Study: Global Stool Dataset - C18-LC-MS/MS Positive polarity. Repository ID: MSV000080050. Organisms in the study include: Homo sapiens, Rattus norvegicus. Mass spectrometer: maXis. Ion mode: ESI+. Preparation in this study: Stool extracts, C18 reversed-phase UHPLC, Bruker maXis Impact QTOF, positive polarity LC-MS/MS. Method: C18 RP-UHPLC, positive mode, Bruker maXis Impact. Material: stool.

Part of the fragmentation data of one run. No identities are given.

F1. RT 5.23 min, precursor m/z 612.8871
(102.067,14)
(116.074,12)
(124.081,22)
(133.086,100)
(136.076,10)
(144.078,35)
(146.095,11)
(155.099,26)
(159.089,10)
(159.105,10)
(166.092,23)
(175.096,10)
(177.112,73)
(188.102,13)
(201.110,14)
(217.082,13)
(221.141,13)
(263.160,11)
(299.145,9)
(438.247,12)
(479.249,11)
(567.317,13)

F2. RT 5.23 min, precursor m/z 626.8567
(102.068,50)
(111.073,8)
(117.092,6)
(120.082,7)
(124.082,28)
(131.069,7)
(133.087,100)
(134.092,9)
(144.077,7)
(146.094,17)
(155.099,31)
(159.094,19)
(168.108,6)
(175.097,6)
(177.113,64)
(178.116,7)
(199.125,8)
(221.140,15)
(351.139,10)
(368.167,5)
(624.039,5)
(626.858,45)

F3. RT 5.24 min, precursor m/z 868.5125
(868.514,100)
(868.662,1)

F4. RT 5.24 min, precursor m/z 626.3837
(102.068,42)
(111.074,6)
(113.060,7)
(117.091,5)
(120.081,4)
(124.082,28)
(131.071,6)
(133.086,100)
(134.090,8)
(144.078,7)
(146.094,17)
(155.099,20)
(159.092,9)
(166.091,5)
(168.105,4)
(177.112,41)
(199.124,4)
(221.137,8)
(351.135,4)
(368.160,4)
(623.039,13)
(624.043,5)

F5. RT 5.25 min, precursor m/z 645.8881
(102.067,11)
(124.081,10)
(133.086,100)
(134.089,7)
(144.077,71)
(146.094,7)
(155.098,9)
(166.090,52)
(175.096,8)
(177.112,83)
(178.116,7)
(188.103,29)
(199.125,8)
(210.117,10)
(221.138,32)
(232.128,7)
(243.122,8)
(265.165,10)
(309.194,9)
(419.223,6)
(569.320,6)
(613.345,8)

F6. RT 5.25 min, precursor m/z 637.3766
(102.068,16)
(122.065,6)
(124.080,10)
(131.071,8)
(133.086,100)
(134.089,7)
(135.094,6)
(144.078,43)
(146.094,10)
(155.099,11)
(166.090,25)
(175.096,7)
(177.112,81)
(178.117,12)
(188.102,11)
(199.128,6)
(219.124,6)
(221.139,25)
(222.145,5)
(265.167,8)
(551.313,5)
(613.349,5)

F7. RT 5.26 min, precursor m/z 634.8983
(102.068,10)
(117.089,5)
(124.081,27)
(131.070,6)
(133.086,100)
(134.088,11)
(144.076,30)
(146.093,15)
(155.099,12)
(166.090,24)
(168.107,5)
(175.097,9)
(177.113,72)
(178.116,9)
(188.104,8)
(199.125,7)
(219.125,6)
(221.140,20)
(239.152,5)
(243.145,5)
(265.167,7)
(375.218,5)

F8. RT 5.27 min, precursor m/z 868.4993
(868.500,100)

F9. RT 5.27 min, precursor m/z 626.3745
(102.066,31)
(111.068,8)
(113.060,5)
(117.087,10)
(124.080,20)
(130.069,6)
(131.071,6)
(133.084,100)
(134.087,7)
(146.092,19)
(155.097,32)
(159.091,12)
(177.110,33)
(178.115,11)
(183.147,11)
(190.121,7)
(199.121,7)
(221.133,6)
(351.133,9)
(541.006,7)
(623.027,46)
(624.029,12)

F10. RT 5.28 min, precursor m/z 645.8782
(102.066,21)
(111.071,4)
(124.079,16)
(131.069,4)
(133.084,100)
(134.088,3)
(144.076,14)
(146.091,14)
(147.093,4)
(155.096,22)
(159.097,3)
(166.086,10)
(175.094,8)
(177.110,49)
(178.118,6)
(188.099,6)
(199.123,5)
(219.124,3)
(221.135,12)
(232.127,4)
(265.160,4)
(286.131,2)

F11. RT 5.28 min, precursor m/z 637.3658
(102.065,10)
(124.081,21)
(130.063,12)
(131.067,10)
(133.084,100)
(134.087,16)
(144.075,37)
(146.092,24)
(155.099,15)
(166.087,25)
(177.109,53)
(178.116,12)
(188.096,12)
(210.109,14)
(221.136,44)
(230.100,8)
(232.124,10)
(265.173,10)
(283.175,10)
(287.142,14)
(306.156,10)
(348.654,12)

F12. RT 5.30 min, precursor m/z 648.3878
(102.066,37)
(111.072,5)
(113.059,3)
(117.088,8)
(124.079,22)
(131.069,4)
(133.084,100)
(134.089,7)
(144.075,5)
(146.092,18)
(155.098,27)
(159.092,3)
(166.089,4)
(168.105,3)
(175.093,7)
(177.110,46)
(178.114,5)
(199.122,7)
(219.149,3)
(221.135,6)
(265.162,4)
(344.168,5)

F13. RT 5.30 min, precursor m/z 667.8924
(124.080,7)
(131.068,6)
(133.085,100)
(134.087,7)
(144.075,66)
(155.099,10)
(166.087,48)
(175.091,5)
(177.110,71)
(178.113,6)
(188.100,26)
(199.093,6)
(199.120,5)
(210.114,18)
(221.135,29)
(232.128,11)
(254.143,6)
(265.161,15)
(287.146,6)
(391.193,6)
(437.239,7)
(567.293,7)

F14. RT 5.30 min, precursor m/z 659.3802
(102.067,9)
(124.078,21)
(131.067,8)
(133.084,100)
(134.088,8)
(144.076,47)
(146.093,7)
(155.097,14)
(166.089,38)
(175.093,12)
(177.110,73)
(178.113,9)
(188.101,13)
(210.116,5)
(215.134,8)
(221.136,28)
(261.156,7)
(265.163,9)
(287.143,6)
(303.144,5)
(332.193,7)
(375.197,5)

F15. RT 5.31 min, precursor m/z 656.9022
(102.066,22)
(117.090,5)
(124.079,15)
(131.068,12)
(133.084,100)
(134.088,11)
(144.074,30)
(155.095,22)
(166.088,19)
(175.095,13)
(177.110,77)
(178.113,6)
(188.099,11)
(199.122,14)
(210.115,7)
(215.133,7)
(221.137,20)
(222.142,6)
(243.118,5)
(261.156,10)
(265.164,6)
(309.190,6)

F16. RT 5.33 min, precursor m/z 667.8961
(89.060,5)
(102.067,26)
(117.090,6)
(124.080,24)
(131.069,7)
(133.085,100)
(134.089,5)
(144.076,18)
(146.093,16)
(155.098,24)
(166.090,17)
(168.105,6)
(175.096,8)
(177.111,71)
(178.116,7)
(188.100,15)
(199.123,7)
(201.116,5)
(221.138,20)
(254.143,4)
(265.162,7)
(347.168,4)

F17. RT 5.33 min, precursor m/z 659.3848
(102.065,20)
(117.093,6)
(124.077,11)
(131.070,15)
(133.085,100)
(134.088,8)
(144.076,43)
(155.098,14)
(157.083,8)
(166.089,23)
(175.097,9)
(177.111,41)
(178.117,11)
(188.102,17)
(210.116,9)
(215.138,11)
(221.136,14)
(261.157,8)
(293.081,6)
(613.319,7)
(655.335,6)
(657.350,6)

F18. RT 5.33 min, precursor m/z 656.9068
(102.065,10)
(111.070,7)
(120.079,8)
(122.061,10)
(124.079,35)
(133.086,100)
(144.075,32)
(146.093,12)
(155.099,12)
(166.090,33)
(175.093,9)
(177.112,87)
(188.104,8)
(195.082,7)
(215.135,12)
(221.138,21)
(235.110,7)
(265.162,10)
(310.197,7)
(331.166,8)
(332.194,10)
(441.267,10)

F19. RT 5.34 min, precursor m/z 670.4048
(102.066,42)
(111.073,4)
(115.075,5)
(117.091,5)
(124.080,28)
(131.071,6)
(133.085,100)
(134.089,9)
(144.076,6)
(146.093,18)
(155.099,24)
(159.099,4)
(166.086,6)
(168.106,6)
(175.096,5)
(177.111,55)
(178.113,7)
(199.125,7)
(219.119,4)
(221.138,11)
(265.163,4)
(667.358,3)

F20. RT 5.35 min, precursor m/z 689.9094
(102.068,5)
(117.089,5)
(124.080,5)
(131.069,8)
(133.085,100)
(134.088,11)
(144.076,59)
(155.097,5)
(166.089,41)
(177.111,64)
(178.115,11)
(188.102,30)
(210.116,12)
(221.138,22)
(232.129,8)
(265.162,13)
(309.185,5)
(353.216,5)
(419.225,5)
(551.296,6)
(567.305,5)
(657.369,6)

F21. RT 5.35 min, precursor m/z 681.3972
(102.067,15)
(111.072,5)
(124.080,10)
(133.085,100)
(134.089,10)
(144.076,40)
(146.094,6)
(155.097,11)
(166.089,29)
(177.111,69)
(178.115,7)
(188.101,12)
(199.093,5)
(199.126,6)
(210.116,5)
(221.079,4)
(221.137,23)
(232.132,5)
(243.114,5)
(265.161,7)
(283.173,5)
(287.151,4)

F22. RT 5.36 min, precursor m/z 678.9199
(102.067,18)
(113.057,6)
(124.080,18)
(131.069,8)
(133.085,100)
(134.088,9)
(144.076,41)
(146.092,8)
(155.097,18)
(166.089,15)
(168.104,6)
(175.095,12)
(177.111,55)
(188.101,13)
(199.123,9)
(210.118,6)
(219.118,6)
(221.137,21)
(232.128,4)
(283.177,5)
(331.174,7)
(677.358,5)

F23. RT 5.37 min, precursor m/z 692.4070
(102.067,38)
(113.059,4)
(124.081,22)
(133.087,100)
(134.089,10)
(144.078,21)
(146.093,18)
(155.100,24)
(159.098,5)
(166.089,16)
(168.106,5)
(175.096,9)
(177.112,59)
(178.115,6)
(188.102,7)
(199.127,7)
(210.112,4)
(221.138,19)
(265.170,5)
(689.381,9)
(689.886,6)
(690.389,4)

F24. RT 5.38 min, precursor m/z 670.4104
(102.068,43)
(111.045,9)
(111.070,7)
(113.057,7)
(117.092,7)
(124.081,26)
(131.071,11)
(133.086,100)
(146.095,20)
(155.101,21)
(161.138,9)
(174.061,6)
(177.113,47)
(178.116,9)
(199.124,12)
(219.132,8)
(221.138,11)
(239.152,7)
(265.159,8)
(299.139,7)
(328.197,8)
(368.166,6)

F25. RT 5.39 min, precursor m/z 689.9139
(102.068,24)
(111.074,5)
(113.061,4)
(117.092,5)
(124.080,28)
(131.070,7)
(133.086,100)
(134.089,6)
(144.077,11)
(146.094,8)
(155.099,22)
(159.101,4)
(166.090,8)
(168.107,5)
(175.095,5)
(177.112,55)
(178.116,5)
(188.103,9)
(199.127,9)
(221.139,11)
(232.131,5)
(265.164,4)

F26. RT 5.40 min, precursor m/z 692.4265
(102.068,44)
(111.073,6)
(113.060,5)
(115.075,5)
(117.090,5)
(124.081,28)
(131.071,9)
(133.087,100)
(134.091,9)
(144.077,7)
(146.095,16)
(155.100,16)
(166.092,7)
(168.107,5)
(175.098,9)
(177.113,54)
(178.116,5)
(188.106,5)
(199.127,10)
(221.140,15)
(265.166,4)
(690.393,4)

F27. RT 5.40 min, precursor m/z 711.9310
(102.068,10)
(117.090,7)
(131.072,5)
(133.087,100)
(134.091,7)
(144.077,62)
(146.095,6)
(155.099,13)
(166.091,47)
(175.097,6)
(177.114,66)
(178.117,5)
(188.104,29)
(199.125,8)
(210.118,15)
(221.139,15)
(232.130,9)
(254.143,6)
(265.166,14)
(375.199,5)
(611.354,5)
(708.473,5)

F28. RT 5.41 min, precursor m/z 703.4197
(102.067,14)
(113.062,8)
(117.089,9)
(124.082,19)
(131.070,8)
(133.086,100)
(134.091,15)
(144.077,49)
(146.095,11)
(155.102,22)
(166.091,26)
(175.098,8)
(177.113,77)
(178.116,17)
(188.103,24)
(210.120,14)
(221.139,14)
(263.144,9)
(265.166,13)
(309.189,9)
(437.240,7)
(655.350,6)

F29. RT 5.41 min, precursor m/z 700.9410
(102.068,26)
(111.071,15)
(117.091,8)
(124.082,17)
(131.071,11)
(133.087,100)
(134.091,10)
(144.077,38)
(146.094,14)
(155.100,20)
(175.098,16)
(177.113,70)
(178.117,11)
(188.104,11)
(199.125,12)
(219.121,9)
(221.140,24)
(263.141,9)
(265.170,10)
(347.176,9)
(353.219,8)
(525.296,7)

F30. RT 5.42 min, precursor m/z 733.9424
(102.067,6)
(122.064,6)
(131.070,8)
(133.087,100)
(144.077,71)
(166.090,45)
(175.098,6)
(177.113,81)
(178.116,10)
(188.104,32)
(199.125,6)
(210.117,27)
(221.139,23)
(222.143,7)
(232.130,15)
(254.144,6)
(265.164,7)
(309.191,6)
(331.175,6)
(375.204,5)
(569.325,5)
(701.395,6)

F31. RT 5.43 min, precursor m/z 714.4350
(102.068,27)
(111.075,7)
(113.060,4)
(117.091,7)
(124.081,35)
(131.071,5)
(133.086,100)
(134.090,5)
(144.076,9)
(146.094,18)
(155.101,26)
(159.100,7)
(168.108,10)
(175.097,7)
(177.113,55)
(178.117,6)
(188.103,6)
(221.139,16)
(251.095,4)
(265.168,5)
(309.195,6)
(711.393,6)

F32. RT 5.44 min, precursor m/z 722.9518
(89.058,4)
(102.068,14)
(122.063,5)
(124.083,12)
(131.070,6)
(133.086,100)
(134.090,7)
(144.076,29)
(146.095,7)
(155.100,17)
(166.091,20)
(175.100,5)
(177.113,53)
(178.115,4)
(188.106,13)
(199.126,8)
(219.120,5)
(221.139,18)
(222.143,5)
(243.149,5)
(265.169,4)
(419.234,4)

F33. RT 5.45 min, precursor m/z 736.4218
(102.067,4)
(124.078,5)
(131.071,2)
(133.086,33)
(134.091,4)
(144.077,13)
(146.094,4)
(155.099,7)
(166.090,12)
(168.105,2)
(175.097,3)
(177.112,23)
(178.117,5)
(188.104,7)
(210.116,4)
(221.139,11)
(331.167,3)
(657.371,2)
(733.407,5)
(733.909,4)
(734.418,3)
(736.420,100)

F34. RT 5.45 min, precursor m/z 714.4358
(102.068,22)
(117.091,7)
(124.081,20)
(131.070,4)
(133.086,100)
(134.089,6)
(144.078,9)
(146.093,17)
(155.099,17)
(166.086,5)
(168.110,6)
(175.098,7)
(177.112,45)
(178.118,7)
(179.126,4)
(187.147,5)
(199.123,5)
(221.140,14)
(243.154,7)
(299.142,5)
(613.341,5)
(712.403,5)

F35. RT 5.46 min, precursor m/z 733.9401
(102.068,19)
(113.057,4)
(117.091,7)
(124.081,15)
(131.070,10)
(133.086,100)
(134.090,11)
(144.078,25)
(146.095,13)
(155.099,14)
(166.090,22)
(168.106,6)
(175.097,7)
(177.113,65)
(178.116,12)
(188.103,11)
(199.124,9)
(210.113,11)
(219.122,4)
(221.138,19)
(232.132,5)
(265.166,6)

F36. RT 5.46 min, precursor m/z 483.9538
(102.067,39)
(111.075,9)
(124.081,24)
(133.085,100)
(134.090,15)
(144.077,26)
(146.096,30)
(155.101,14)
(175.097,11)
(177.113,68)
(221.140,11)
(222.143,9)
(259.116,7)
(277.088,12)
(305.156,15)
(331.176,8)
(393.209,11)
(419.234,9)
(437.245,17)
(481.256,10)
(481.953,7)
(482.258,15)

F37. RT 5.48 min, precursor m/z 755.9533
(102.067,5)
(122.063,6)
(124.082,5)
(131.070,8)
(133.086,100)
(134.088,8)
(144.077,56)
(155.100,8)
(157.086,6)
(166.090,43)
(175.099,7)
(177.112,61)
(178.115,6)
(188.103,28)
(199.094,5)
(210.116,23)
(221.138,18)
(232.132,8)
(254.141,6)
(265.166,13)
(463.256,5)
(745.421,6)

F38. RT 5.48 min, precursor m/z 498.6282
(102.067,46)
(124.081,33)
(131.070,7)
(133.086,100)
(134.089,10)
(144.077,30)
(146.094,21)
(155.099,16)
(166.090,15)
(168.109,8)
(175.094,10)
(177.112,54)
(178.115,8)
(199.100,8)
(221.138,18)
(243.119,8)
(305.157,7)
(306.158,7)
(349.184,15)
(393.208,24)
(437.237,15)
(481.265,13)

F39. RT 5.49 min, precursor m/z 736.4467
(102.067,29)
(117.092,12)
(124.080,15)
(131.069,11)
(133.086,100)
(134.088,10)
(135.099,6)
(144.078,12)
(146.093,20)
(155.100,31)
(168.107,9)
(175.098,7)
(177.111,53)
(178.114,7)
(199.123,9)
(219.128,5)
(221.138,15)
(232.129,5)
(265.163,7)
(353.213,6)
(733.404,5)
(734.408,6)

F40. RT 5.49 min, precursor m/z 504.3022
(102.068,36)
(124.080,35)
(131.070,6)
(133.086,100)
(134.090,8)
(137.062,8)
(139.051,4)
(144.076,16)
(146.093,21)
(152.059,9)
(155.101,11)
(166.089,9)
(174.073,10)
(175.094,5)
(177.112,62)
(178.113,5)
(188.101,6)
(221.140,11)
(233.070,5)
(265.164,4)
(435.220,4)
(481.267,6)

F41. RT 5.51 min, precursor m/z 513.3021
(102.067,46)
(124.081,34)
(131.069,8)
(133.086,100)
(134.089,8)
(144.077,31)
(146.094,19)
(155.097,16)
(166.089,12)
(168.108,8)
(175.097,6)
(177.112,64)
(178.114,6)
(221.138,15)
(305.155,6)
(349.183,8)
(393.214,9)
(419.227,6)
(437.234,8)
(481.263,10)
(511.275,7)
(511.614,6)

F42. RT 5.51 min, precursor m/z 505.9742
(89.061,4)
(102.067,59)
(111.072,5)
(113.061,4)
(115.079,3)
(117.089,5)
(124.081,28)
(131.070,4)
(133.086,100)
(134.088,10)
(144.077,6)
(146.094,20)
(152.059,4)
(155.099,16)
(159.099,4)
(166.091,3)
(175.096,5)
(177.112,41)
(178.116,5)
(188.106,5)
(218.093,4)
(221.138,6)

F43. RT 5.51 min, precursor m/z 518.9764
(102.068,23)
(124.080,16)
(131.062,16)
(133.086,100)
(134.090,9)
(137.063,12)
(139.051,17)
(144.077,84)
(146.093,16)
(152.061,18)
(166.090,42)
(174.072,18)
(177.112,86)
(178.114,9)
(188.101,21)
(196.086,19)
(199.094,12)
(218.098,13)
(221.139,27)
(287.148,9)
(437.234,12)
(481.258,10)

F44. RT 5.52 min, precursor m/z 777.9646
(102.068,10)
(117.089,9)
(124.080,12)
(131.070,6)
(133.085,100)
(134.088,9)
(144.077,60)
(155.099,7)
(159.102,6)
(166.090,38)
(175.098,11)
(177.112,68)
(188.103,22)
(199.124,6)
(210.116,15)
(221.138,26)
(232.128,9)
(254.142,9)
(265.164,6)
(299.140,6)
(331.175,7)
(353.211,7)

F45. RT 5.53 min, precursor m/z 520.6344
(102.067,40)
(111.070,4)
(113.060,4)
(117.091,6)
(124.080,34)
(131.065,5)
(133.085,100)
(134.091,6)
(137.062,4)
(144.076,13)
(146.094,15)
(152.060,5)
(155.099,11)
(166.089,6)
(174.071,6)
(175.097,6)
(177.112,47)
(178.115,6)
(188.101,7)
(218.100,4)
(221.136,10)
(265.159,4)

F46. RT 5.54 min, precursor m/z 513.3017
(102.067,29)
(110.069,7)
(124.080,32)
(133.085,100)
(134.090,8)
(144.075,25)
(146.092,18)
(155.097,11)
(156.075,8)
(166.091,10)
(168.106,6)
(175.093,9)
(177.112,53)
(178.114,7)
(221.138,12)
(305.151,6)
(331.169,7)
(349.182,10)
(393.205,11)
(437.233,9)
(481.261,8)
(482.259,6)

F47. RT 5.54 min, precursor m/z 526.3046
(102.067,34)
(110.071,15)
(124.080,35)
(131.070,6)
(133.086,100)
(134.088,6)
(144.076,32)
(146.093,23)
(155.099,14)
(156.076,31)
(166.089,13)
(168.106,7)
(177.111,62)
(188.103,5)
(190.120,5)
(221.139,13)
(265.164,5)
(349.185,10)
(393.209,9)
(437.239,11)
(481.263,8)
(512.348,7)

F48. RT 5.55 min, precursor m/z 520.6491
(102.067,57)
(111.073,8)
(113.059,4)
(115.075,5)
(117.090,4)
(124.080,33)
(131.070,5)
(133.085,100)
(134.088,9)
(139.050,4)
(144.076,7)
(146.093,18)
(152.061,3)
(155.098,18)
(166.088,6)
(174.069,4)
(175.092,5)
(177.111,59)
(178.113,6)
(188.103,5)
(221.139,6)
(265.166,4)

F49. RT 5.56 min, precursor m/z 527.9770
(102.067,45)
(110.071,41)
(124.080,32)
(133.085,100)
(134.090,8)
(144.075,34)
(146.093,22)
(155.099,17)
(156.076,93)
(166.089,12)
(177.111,54)
(178.114,7)
(188.102,9)
(221.137,14)
(393.210,9)
(437.236,12)
(481.263,13)
(494.340,8)
(512.348,16)
(525.288,16)
(525.946,9)
(526.291,10)

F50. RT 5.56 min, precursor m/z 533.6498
(102.067,26)
(110.070,15)
(111.071,10)
(124.080,27)
(133.085,100)
(137.062,10)
(144.076,36)
(146.093,23)
(152.059,15)
(155.099,10)
(156.075,36)
(166.088,24)
(174.073,11)
(177.111,53)
(178.115,8)
(188.101,8)
(196.084,9)
(210.118,11)
(221.136,13)
(525.292,9)
(530.359,22)
(531.361,22)

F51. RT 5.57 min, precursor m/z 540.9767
(102.066,23)
(117.089,8)
(124.080,26)
(131.069,7)
(133.085,100)
(134.088,9)
(138.033,10)
(144.075,49)
(146.093,18)
(155.098,13)
(166.089,24)
(174.072,7)
(177.111,70)
(188.101,12)
(210.116,7)
(221.139,20)
(233.067,9)
(331.174,7)
(393.209,7)
(437.237,9)
(481.258,9)
(525.288,11)

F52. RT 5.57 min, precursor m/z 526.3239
(102.067,35)
(110.070,15)
(124.080,29)
(133.085,100)
(134.087,7)
(144.076,17)
(146.093,20)
(155.099,10)
(156.076,33)
(166.088,12)
(177.111,46)
(178.113,10)
(188.103,6)
(199.093,6)
(221.135,21)
(349.182,13)
(393.211,9)
(419.221,6)
(437.233,10)
(481.261,9)
(494.341,7)
(512.349,10)

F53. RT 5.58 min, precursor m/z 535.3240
(102.067,45)
(111.073,4)
(113.059,3)
(115.074,4)
(117.090,5)
(124.080,31)
(131.068,7)
(133.086,100)
(134.089,6)
(144.077,8)
(146.093,20)
(155.098,12)
(159.101,3)
(166.088,3)
(168.107,3)
(174.072,3)
(175.095,4)
(177.112,45)
(178.114,6)
(188.102,3)
(196.080,2)
(221.137,5)

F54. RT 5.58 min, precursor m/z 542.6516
(102.067,31)
(110.071,20)
(124.080,26)
(133.085,100)
(134.089,8)
(144.076,29)
(146.093,23)
(155.098,12)
(156.076,75)
(166.088,12)
(177.112,60)
(178.115,8)
(221.138,16)
(337.252,15)
(393.210,8)
(437.239,8)
(492.322,40)
(510.332,42)
(525.287,8)
(528.342,40)
(540.629,10)
(540.960,11)

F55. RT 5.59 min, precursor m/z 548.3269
(110.071,32)
(133.086,13)
(144.076,8)
(156.077,100)
(157.079,8)
(166.089,5)
(177.112,11)
(188.101,3)
(221.138,3)
(319.242,6)
(337.252,16)
(338.256,3)
(446.317,5)
(492.323,38)
(493.326,13)
(510.333,35)
(511.337,15)
(512.336,3)
(528.344,32)
(529.346,13)
(530.350,4)
(546.356,89)

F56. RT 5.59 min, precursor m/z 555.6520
(102.068,31)
(124.081,15)
(133.085,100)
(138.033,14)
(144.077,66)
(146.093,15)
(147.037,15)
(152.059,14)
(160.046,18)
(166.089,63)
(174.073,16)
(177.112,85)
(188.103,46)
(196.086,15)
(210.116,32)
(218.098,18)
(221.137,21)
(232.129,18)
(233.068,20)
(277.096,15)
(284.136,12)

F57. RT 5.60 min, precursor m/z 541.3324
(102.067,32)
(110.070,8)
(124.080,27)
(131.069,9)
(133.085,100)
(144.075,24)
(146.093,17)
(155.099,10)
(156.075,14)
(166.089,19)
(168.106,6)
(177.111,55)
(178.115,6)
(188.101,7)
(199.124,6)
(221.137,13)
(331.169,7)
(393.209,7)
(481.259,7)
(492.324,7)
(510.335,12)
(528.341,6)

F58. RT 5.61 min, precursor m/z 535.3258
(102.067,47)
(111.072,5)
(113.060,3)
(124.080,29)
(131.070,10)
(133.085,100)
(134.090,6)
(143.068,4)
(144.076,9)
(146.094,16)
(147.114,4)
(152.056,4)
(155.099,16)
(159.098,6)
(166.090,5)
(168.106,3)
(175.100,6)
(177.112,41)
(188.096,3)
(219.122,5)
(221.136,5)
(391.204,3)

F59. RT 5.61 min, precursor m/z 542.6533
(102.068,4)
(110.071,34)
(124.081,3)
(133.085,9)
(144.077,2)
(156.077,100)
(177.112,6)
(227.143,3)
(229.159,3)
(295.205,3)
(319.241,8)
(337.253,19)
(355.262,3)
(430.324,2)
(446.318,6)
(464.328,3)
(474.312,3)
(492.323,46)
(510.333,50)
(528.344,41)

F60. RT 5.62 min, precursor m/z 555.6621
(102.067,39)
(111.073,5)
(124.080,27)
(131.070,6)
(133.086,100)
(134.089,7)
(144.076,33)
(146.093,21)
(155.099,15)
(166.088,18)
(168.107,6)
(177.112,62)
(178.114,5)
(188.104,8)
(199.126,6)
(221.138,15)
(265.162,5)
(287.146,5)
(349.182,7)
(393.213,6)
(437.237,12)
(481.263,9)

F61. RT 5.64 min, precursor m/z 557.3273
(102.067,37)
(115.075,6)
(117.090,6)
(124.080,26)
(131.070,8)
(133.086,100)
(134.087,8)
(144.076,29)
(146.093,15)
(155.099,9)
(166.087,18)
(168.105,6)
(175.096,5)
(177.111,60)
(190.120,6)
(221.138,14)
(222.143,7)
(393.207,9)
(437.237,12)
(481.261,8)
(555.301,11)
(555.638,11)

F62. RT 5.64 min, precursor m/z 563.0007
(102.066,41)
(117.091,4)
(124.080,30)
(133.085,100)
(134.089,6)
(137.063,4)
(144.076,25)
(146.093,19)
(152.059,4)
(155.099,20)
(166.089,17)
(174.072,6)
(175.093,6)
(177.111,46)
(178.115,6)
(188.102,5)
(196.085,4)
(210.115,5)
(221.138,12)
(232.128,4)
(560.370,6)
(561.367,4)

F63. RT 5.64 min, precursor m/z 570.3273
(102.067,27)
(111.070,7)
(124.080,36)
(133.086,100)
(134.089,8)
(144.077,39)
(146.092,15)
(155.098,12)
(166.089,23)
(168.106,9)
(175.095,8)
(177.112,78)
(178.115,7)
(188.102,12)
(190.121,7)
(210.115,7)
(221.138,15)
(349.181,6)
(393.211,11)
(437.237,9)
(481.260,11)
(525.289,7)
